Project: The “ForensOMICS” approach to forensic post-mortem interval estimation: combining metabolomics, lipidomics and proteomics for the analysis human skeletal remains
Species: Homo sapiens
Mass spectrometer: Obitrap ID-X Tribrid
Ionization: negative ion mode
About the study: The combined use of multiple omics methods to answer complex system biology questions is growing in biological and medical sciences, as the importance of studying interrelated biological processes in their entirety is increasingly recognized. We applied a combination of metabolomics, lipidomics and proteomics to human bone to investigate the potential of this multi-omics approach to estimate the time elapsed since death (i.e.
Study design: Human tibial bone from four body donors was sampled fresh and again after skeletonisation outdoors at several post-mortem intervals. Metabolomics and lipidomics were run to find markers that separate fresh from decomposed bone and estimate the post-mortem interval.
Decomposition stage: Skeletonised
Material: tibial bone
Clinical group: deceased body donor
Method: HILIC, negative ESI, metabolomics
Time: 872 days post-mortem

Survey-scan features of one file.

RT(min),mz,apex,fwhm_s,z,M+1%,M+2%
3.07,861.567,4.2e4,21,1,82,-
3.09,530.368,6.6e4,26,-,-,-
3.09,693.546,5.0e4,3,-,-,-
3.09,834.542,4.5e4,11,-,-,-
3.10,865.637,1.0e5,7,1,80,-
3.10,391.260,7.4e4,10,-,-,-
3.10,840.587,6.7e4,29,-,-,-
3.10,368.290,4.6e4,4,-,-,-
3.11,609.398,1.1e5,10,1,51,-
3.11,813.569,7.4e4,5,-,-,-
3.11,626.389,6.4e4,11,-,-,-
3.11,719.562,5.0e4,4,-,-,-
3.12,967.568,5.5e4,4,-,-,-
3.14,401.289,1.2e5,7,1,24,-
3.14,782.583,7.1e4,31,-,-,-
3.14,493.334,6.9e4,5,1,38,-
3.14,452.373,6.7e4,6,-,-,-
3.14,533.364,6.4e4,12,-,-,-
3.14,977.596,6.2e4,5,1,53,-
3.14,655.420,6.0e4,5,1,61,-
3.14,580.395,4.8e4,8,-,-,-
3.15,873.606,2.0e5,18,1,62,-
3.15,839.584,1.0e5,30,-,-,-
3.15,699.502,5.0e4,10,1,64,-
3.15,459.345,4.8e4,11,-,-,-
3.15,517.372,4.7e4,6,-,-,-
3.16,848.593,1.6e5,33,-,-,-
3.16,789.549,1.4e5,26,1,53,-
3.16,457.330,5.1e4,4,-,-,-
3.16,369.299,4.9e4,5,-,-,-
3.18,385.294,1.0e5,6,-,-,-
3.19,560.383,4.6e4,8,-,-,-
3.19,988.680,4.3e4,11,-,-,-
3.20,412.121,5.0e4,20,-,-,-
3.21,543.388,1.1e5,6,1,36,-
3.21,997.713,1.0e5,7,1,55,-
3.21,537.320,8.2e4,7,1,40,-
3.22,827.586,1.4e5,10,1,59,-
3.22,781.580,1.3e5,21,-,-,-
3.22,511.362,5.5e4,12,-,-,-
